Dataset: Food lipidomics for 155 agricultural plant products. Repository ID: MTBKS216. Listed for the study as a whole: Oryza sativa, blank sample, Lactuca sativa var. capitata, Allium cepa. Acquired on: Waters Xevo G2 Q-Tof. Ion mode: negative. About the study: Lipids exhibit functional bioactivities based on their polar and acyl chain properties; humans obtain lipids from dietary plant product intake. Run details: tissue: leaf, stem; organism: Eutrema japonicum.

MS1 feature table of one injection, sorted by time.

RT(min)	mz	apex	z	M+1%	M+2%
1.50	257.821	5.3e2	-	-	-
1.50	299.861	2.6e2	-	-	-
1.50	559.308	5.2e2	1	37	-
1.50	189.860	2.1e2	-	-	-
1.51	199.798	3.1e2	-	-	-
1.51	137.008	2.1e2	-	-	-
1.51	148.050	1.5e2	-	-	-
1.51	299.202	2.6e2	-	-	-
1.52	144.884	2.4e2	-	-	-
1.52	513.300	2.5e2	-	-	-
1.52	162.841	2.3e2	-	-	-
1.52	305.936	2.1e2	-	-	-
1.53	255.825	3.3e2	-	-	-
1.54	195.812	5.8e2	-	-	-
1.54	303.939	2.2e2	-	-	-
1.54	318.725	1.9e2	-	-	-
1.54	160.841	3.8e2	-	-	-
1.54	339.911	2.5e2	-	-	-
1.55	299.866	3.2e2	-	-	-
1.55	297.867	5.2e2	-	-	-
1.55	324.715	1.5e2	-	-	-
1.56	325.182	6.7e2	-	-	-
1.57	320.712	4.4e2	-	-	-
1.58	261.895	4.9e2	-	-	-
1.58	325.186	4.6e2	-	-	-
1.58	576.297	3.2e2	-	-	-
1.59	263.892	2.4e2	-	-	-
1.59	221.844	6.7e2	-	-	-
1.60	259.821	1.4e2	-	-	-
1.61	221.840	6.6e2	-	-	-
1.61	339.918	3.0e2	-	-	-
1.61	144.877	1.8e2	-	-	-
1.61	195.809	4.7e2	-	-	-
1.61	109.043	3.4e2	-	-	-
1.62	513.309	3.1e2	-	-	-
1.62	187.857	2.4e2	-	-	-
1.63	297.860	3.7e2	-	-	-
1.63	223.838	3.0e2	-	-	-
1.63	121.041	1.8e2	-	-	-
1.63	160.838	2.2e2	-	-	-
1.64	125.871	1.9e2	-	-	-
1.64	162.841	3.4e2	-	-	-
1.64	101.931	2.2e2	-	-	-
1.65	116.930	1.6e2	-	-	-
1.65	158.978	2.5e2	-	-	-
1.66	257.821	4.6e2	-	-	-
1.66	322.716	3.3e2	-	-	-
1.67	197.807	6.0e2	-	-	-
1.67	210.953	4.0e2	-	-	-
1.67	141.866	2.2e2	-	-	-
1.67	162.835	1.9e2	-	-	-
1.68	116.926	3.9e2	-	-	-
1.68	322.721	4.2e2	-	-	-
1.68	263.888	2.2e2	-	-	-
1.68	259.816	1.7e2	-	-	-
1.69	101.933	2.2e2	-	-	-
1.69	160.840	2.1e2	-	-	-
1.69	177.912	1.8e2	-	-	-
1.69	121.041	1.7e2	-	-	-
1.69	261.896	4.2e2	-	-	-
1.69	109.039	5.8e2	-	-	-
1.70	122.038	2.0e2	-	-	-
1.71	199.809	3.9e2	-	-	-
1.71	210.951	1.9e2	-	-	-
1.71	142.878	2.2e2	-	-	-
1.71	521.312	2.0e2	-	-	-
1.71	324.717	1.9e2	-	-	-
1.72	223.844	3.2e2	-	-	-
1.72	144.924	2.3e2	-	-	-
1.72	305.942	2.3e2	-	-	-
1.72	476.272	3.8e2	-	-	-
1.74	187.862	1.6e2	-	-	-
1.74	195.811	5.7e2	-	-	-
1.74	322.709	3.7e2	-	-	-
1.74	299.865	3.0e2	-	-	-
1.75	261.890	4.3e2	-	-	-
1.75	339.917	1.8e2	-	-	-
1.76	162.839	2.1e2	-	-	-
1.76	142.881	1.7e2	-	-	-
1.76	119.026	1.6e2	-	-	-
1.77	320.716	6.0e2	-	-	-
1.77	263.892	1.4e2	-	-	-
1.78	318.719	2.5e2	-	-	-
1.78	339.198	4.3e2	-	-	-
1.78	299.196	2.5e2	-	-	-
1.78	259.814	2.5e2	-	-	-
1.79	107.026	3.3e2	-	-	-
1.79	303.944	2.6e2	-	-	-
1.80	158.977	3.9e2	-	-	-
1.80	597.315	1.6e2	-	-	-
1.81	324.711	3.5e2	-	-	-
1.81	121.041	1.7e2	-	-	-
1.81	180.837	6.7e2	-	-	-
1.81	322.714	4.6e2	-	-	-
1.81	223.840	2.7e2	-	-	-
1.83	101.933	2.0e2	-	-	-
1.84	144.879	3.4e2	-	-	-
1.84	263.886	2.2e2	-	-	-
1.85	107.022	1.5e2	-	-	-
1.85	297.865	2.3e2	-	-	-
1.85	148.050	1.7e2	-	-	-
1.87	615.227	2.9e2	-	-	-
1.87	160.841	2.5e2	-	-	-
1.87	227.793	1.6e2	-	-	-
1.88	116.927	3.0e2	-	-	-
1.88	423.260	2.0e2	-	-	-
1.88	195.812	5.9e2	-	-	-
1.88	645.225	3.6e2	-	-	-
1.88	614.227	4.6e2	-	-	-
1.88	142.885	1.7e2	-	-	-
1.89	320.711	2.6e2	-	-	-
1.89	197.806	5.7e2	-	-	-
1.89	255.823	3.9e2	-	-	-
1.90	121.033	4.1e2	-	-	-
1.90	221.840	6.4e2	-	-	-
1.90	210.957	1.7e2	-	-	-
1.91	255.820	3.0e2	-	-	-
1.91	378.114	1.9e2	-	-	-
1.92	613.223	6.2e2	-	-	-
1.93	101.931	5.0e2	-	-	-
1.93	485.274	3.6e2	-	-	-
1.93	243.898	1.7e2	-	-	-
1.93	452.283	6.3e2	-	-	-
1.93	453.289	3.5e2	-	-	-
1.93	118.921	3.1e2	-	-	-
1.94	261.898	2.8e2	-	-	-
1.95	199.800	2.1e2	-	-	-
1.95	134.864	1.8e2	-	-	-
1.95	220.850	1.7e2	-	-	-
1.95	257.820	5.2e2	-	-	-
1.95	261.891	3.2e2	-	-	-
1.96	160.843	2.5e2	-	-	-
1.96	324.711	2.2e2	-	-	-
1.97	199.804	3.7e2	-	-	-
1.97	725.393	3.4e2	-	-	-
1.98	142.882	2.3e2	-	-	-
1.98	197.809	5.1e2	-	-	-
1.98	320.718	2.9e2	-	-	-
1.98	144.922	2.2e2	-	-	-
1.98	318.709	3.8e2	-	-	-
1.98	540.332	2.7e2	-	-	-
1.98	243.901	1.8e2	-	-	-
1.99	187.865	2.5e2	-	-	-
2.00	160.841	2.3e2	-	-	-
2.00	476.120	6.6e2	-	-	-
2.00	566.344	2.7e2	-	-	-
2.00	130.044	2.7e2	-	-	-
2.00	134.040	1.5e2	-	-	-
2.01	158.975	6.3e2	-	-	-
2.01	255.822	3.2e2	-	-	-
2.01	107.024	2.6e2	-	-	-
2.02	180.839	6.7e2	-	-	-
2.02	136.051	5.2e2	-	-	-
2.02	144.926	2.2e2	-	-	-
2.03	101.931	1.8e2	-	-	-
2.03	479.292	3.6e2	-	-	-
2.03	658.410	3.4e2	-	-	-
2.03	566.352	2.9e2	-	-	-
2.04	261.895	2.8e2	-	-	-
2.04	259.812	1.9e2	-	-	-
2.05	297.869	2.1e2	-	-	-
2.06	109.039	4.5e2	-	-	-
2.07	320.717	3.3e2	-	-	-
2.07	162.835	2.0e2	-	-	-
2.09	257.822	5.1e2	-	-	-
2.09	255.821	3.2e2	-	-	-
2.09	142.880	1.6e2	-	-	-
2.09	180.842	5.5e2	-	-	-
2.09	123.054	1.9e2	-	-	-
2.09	144.887	1.5e2	-	-	-
2.09	134.034	1.4e2	-	-	-
2.10	322.715	6.0e2	-	-	-
2.11	109.043	4.4e2	-	-	-
2.11	299.864	1.9e2	-	-	-
2.11	303.938	1.8e2	-	-	-
2.11	322.720	3.3e2	-	-	-
2.11	160.845	1.8e2	-	-	-
2.12	106.042	1.5e2	-	-	-
2.12	109.040	6.2e2	-	-	-
2.12	299.197	2.8e2	-	-	-
2.12	101.936	1.7e2	-	-	-
2.13	259.816	1.7e2	-	-	-
2.13	227.794	1.6e2	-	-	-
2.13	146.962	1.9e2	-	-	-
2.14	160.843	6.8e2	-	-	-
2.14	322.715	4.3e2	-	-	-
2.14	257.818	3.7e2	-	-	-
2.14	299.203	3.2e2	-	-	-
2.14	199.806	2.7e2	-	-	-
2.14	223.837	2.0e2	-	-	-
2.15	144.921	2.7e2	-	-	-
2.15	725.356	1.8e2	-	-	-
2.15	199.799	4.8e2	-	-	-
2.15	123.057	2.4e2	-	-	-
2.15	628.370	2.3e2	-	-	-
2.16	602.349	2.0e2	-	-	-
2.17	551.351	3.4e2	-	-	-
2.17	656.386	3.1e2	-	-	-
2.17	593.217	1.6e2	-	-	-
2.17	1059.678	1.6e2	-	-	-
2.17	724.351	3.0e2	-	-	-
2.17	1058.658	2.5e2	-	-	-
2.18	171.137	6.2e2	-	-	-
2.18	142.882	1.4e2	-	-	-
2.19	627.366	5.7e2	-	-	-
2.19	662.332	4.3e2	-	-	-
2.21	263.890	1.9e2	-	-	-
2.22	191.019	1.6e2	-	-	-
2.22	219.848	6.2e2	-	-	-
2.22	255.825	2.9e2	-	-	-
2.22	324.714	2.2e2	-	-	-
2.22	401.093	1.7e2	-	-	-
2.23	257.822	4.3e2	-	-	-
2.23	144.881	3.4e2	-	-	-
2.23	297.873	6.1e2	-	-	-
2.23	199.807	3.4e2	-	-	-
2.24	601.338	1.9e2	-	-	-
2.24	600.343	4.1e2	-	-	-
2.25	162.836	2.4e2	-	-	-
2.25	255.821	4.4e2	-	-	-
2.25	243.899	2.2e2	-	-	-
2.26	257.827	1.5e2	-	-	-
2.26	158.976	6.6e2	1	20	-
2.27	271.229	5.4e2	-	-	-
2.27	120.059	1.6e2	-	-	-
2.27	121.044	2.9e2	-	-	-
2.27	494.301	2.6e2	-	-	-
2.27	261.891	3.0e2	-	-	-
2.27	324.718	2.0e2	-	-	-
2.28	255.825	4.5e2	-	-	-
2.29	271.226	3.5e2	-	-	-
2.29	320.719	3.3e2	-	-	-
2.29	225.797	1.6e2	-	-	-
2.29	116.027	1.6e2	-	-	-
2.29	223.838	3.1e2	-	-	-
2.29	116.925	1.6e2	-	-	-
2.29	318.724	1.5e2	-	-	-
2.30	322.712	3.5e2	-	-	-
2.31	180.841	7.1e2	-	-	-
2.31	101.931	1.8e2	-	-	-
2.32	144.923	2.3e2	-	-	-
2.32	261.895	3.4e2	-	-	-
2.32	160.843	2.5e2	-	-	-
2.32	118.922	1.6e2	-	-	-
2.32	299.872	2.2e2	-	-	-
2.33	225.800	3.8e2	-	-	-
2.33	263.889	2.9e2	-	-	-
2.33	592.257	6.6e2	-	-	-
2.33	493.293	2.9e2	-	-	-
2.33	243.895	2.5e2	-	-	-
2.36	144.926	2.7e2	-	-	-
2.37	406.144	5.3e2	-	-	-
2.37	301.216	3.7e2	-	-	-
2.37	225.800	1.7e2	-	-	-
2.37	134.893	1.7e2	-	-	-
2.38	148.051	3.4e2	-	-	-
2.38	107.025	2.6e2	-	-	-
2.40	378.149	7.0e2	-	-	-
2.40	377.143	5.3e2	-	-	-
2.40	423.140	2.7e2	-	-	-
2.40	162.837	1.9e2	-	-	-
2.41	160.845	2.6e2	-	-	-
2.42	180.841	7.0e2	-	-	-
2.43	257.820	5.7e2	-	-	-
2.43	144.922	2.1e2	-	-	-
2.43	322.718	3.1e2	-	-	-
2.44	109.040	6.0e2	-	-	-
2.45	180.836	6.0e2	-	-	-
2.45	645.419	4.2e2	-	-	-
2.45	142.883	2.9e2	-	-	-
2.45	646.411	2.7e2	-	-	-
2.45	123.055	2.6e2	-	-	-
2.45	101.930	1.9e2	-	-	-
2.45	144.881	3.2e2	-	-	-
2.46	255.823	5.2e2	-	-	-
2.46	144.885	2.4e2	-	-	-
2.47	636.428	3.7e2	-	-	-
2.47	162.838	3.2e2	-	-	-
2.47	143.864	1.5e2	-	-	-
2.48	645.407	4.2e2	-	-	-
2.48	200.859	1.8e2	-	-	-
2.48	339.914	2.6e2	-	-	-
2.48	134.036	2.2e2	-	-	-
2.49	221.840	4.4e2	-	-	-
2.49	119.025	2.3e2	-	-	-
2.49	101.930	1.6e2	-	-	-
2.49	121.040	1.5e2	-	-	-
2.50	253.212	2.2e2	-	-	-
2.50	116.929	1.7e2	-	-	-
2.51	746.464	4.5e2	-	-	-
2.51	162.837	2.7e2	-	-	-
2.51	195.813	7.0e2	-	-	-
2.51	144.880	5.9e2	-	-	-
2.52	320.720	2.1e2	-	-	-
2.52	610.378	1.5e2	-	-	-
2.52	261.896	4.3e2	-	-	-
2.52	324.717	2.1e2	-	-	-
2.53	257.814	3.1e2	-	-	-
2.53	142.880	1.7e2	-	-	-
2.54	144.885	4.0e2	-	-	-
2.54	320.721	2.7e2	-	-	-
2.54	299.201	2.4e2	-	-	-
2.55	109.039	5.7e2	-	-	-
2.55	199.806	4.0e2	-	-	-
2.55	162.842	1.8e2	-	-	-
2.55	121.040	1.6e2	-	-	-
2.56	195.812	5.1e2	-	-	-
2.56	635.404	1.8e2	-	-	-
2.56	225.796	1.8e2	-	-	-
2.57	101.935	2.7e2	-	-	-
2.58	144.882	1.8e2	-	-	-
2.58	136.050	1.8e2	-	-	-
2.58	134.036	2.6e2	-	-	-
2.58	155.865	1.9e2	-	-	-
2.58	160.840	1.5e2	-	-	-
2.58	182.836	1.6e2	-	-	-
2.58	118.923	1.4e2	-	-	-
2.59	142.882	1.7e2	-	-	-
2.59	252.999	1.7e2	-	-	-
2.59	191.022	1.4e2	-	-	-
2.59	796.474	5.1e2	1	32	-
2.59	634.402	4.2e2	-	-	-
2.60	144.885	2.7e2	-	-	-
2.60	221.843	6.6e2	-	-	-
2.61	109.042	4.6e2	-	-	-
2.61	144.924	2.7e2	-	-	-
2.61	299.202	1.7e2	-	-	-
2.61	199.804	4.6e2	-	-	-
2.62	797.485	2.1e2	-	-	-
2.63	187.942	1.9e2	-	-	-
2.63	122.037	4.5e2	-	-	-
2.63	134.031	3.9e2	-	-	-
2.63	660.416	2.0e2	-	-	-
2.64	180.838	6.7e2	-	-	-
2.64	221.842	6.4e2	-	-	-
2.64	257.816	3.5e2	-	-	-
2.64	142.881	3.0e2	-	-	-
2.64	255.826	2.0e2	-	-	-
2.65	808.505	5.0e2	-	-	-
2.65	824.493	3.0e2	-	-	-
2.65	759.464	1.6e2	-	-	-
2.65	485.272	1.9e2	-	-	-
2.66	259.821	3.7e2	-	-	-
2.66	116.927	2.6e2	-	-	-
2.66	261.894	2.5e2	-	-	-
2.66	840.467	2.1e2	-	-	-
2.66	148.052	1.6e2	-	-	-
2.66	255.821	4.4e2	-	-	-
2.66	645.405	3.7e2	-	-	-
2.66	225.795	2.2e2	-	-	-
2.66	777.466	2.1e2	-	-	-
2.66	199.806	5.9e2	-	-	-
2.66	569.226	2.3e2	-	-	-
2.66	144.925	2.3e2	-	-	-
2.66	1067.516	1.6e2	-	-	-
2.67	200.857	2.8e2	-	-	-
2.68	807.495	5.2e2	-	-	-
2.68	322.715	4.3e2	-	-	-
2.68	951.573	2.1e2	-	-	-
2.68	380.162	1.8e2	-	-	-
2.68	408.158	1.7e2	-	-	-
2.69	144.880	2.0e2	-	-	-
2.69	159.977	2.0e2	-	-	-
2.70	997.587	3.7e2	-	-	-
2.70	808.500	2.6e2	-	-	-
2.70	408.153	2.0e2	-	-	-
2.70	967.571	4.5e2	-	-	-
2.70	257.822	3.6e2	-	-	-
2.70	797.463	2.9e2	-	-	-
2.70	968.556	2.4e2	-	-	-
2.71	1013.561	3.4e2	1	92	-
2.71	998.570	6.1e2	-	-	-
2.71	737.435	4.2e2	-	-	-
2.71	951.559	3.8e2	-	-	-
2.71	121.040	2.2e2	-	-	-
2.71	1003.533	2.5e2	1	55	-
2.73	997.588	3.3e2	-	-	-
2.73	824.495	1.7e2	-	-	-
2.74	813.454	1.8e2	-	-	-
2.74	182.838	1.6e2	-	-	-
2.74	1030.559	3.2e2	-	-	-
2.75	158.976	6.9e2	-	-	-
2.75	255.822	3.2e2	-	-	-
2.75	808.487	3.5e2	-	-	-
2.75	261.891	2.4e2	-	-	-
2.75	227.795	1.8e2	-	-	-
2.75	838.508	3.9e2	-	-	-
2.76	199.805	5.4e2	-	-	-
2.76	322.713	3.6e2	-	-	-
2.76	101.934	2.6e2	-	-	-
2.76	864.484	2.5e2	-	-	-
2.77	160.843	1.6e2	-	-	-
2.77	737.449	1.5e2	-	-	-
2.77	847.505	3.0e2	-	-	-
2.77	669.445	2.2e2	-	-	-
2.77	144.880	2.0e2	-	-	-
2.77	144.883	2.2e2	-	-	-
2.78	823.492	3.4e2	-	-	-
2.78	261.895	3.1e2	-	-	-
2.78	807.482	2.6e2	-	-	-
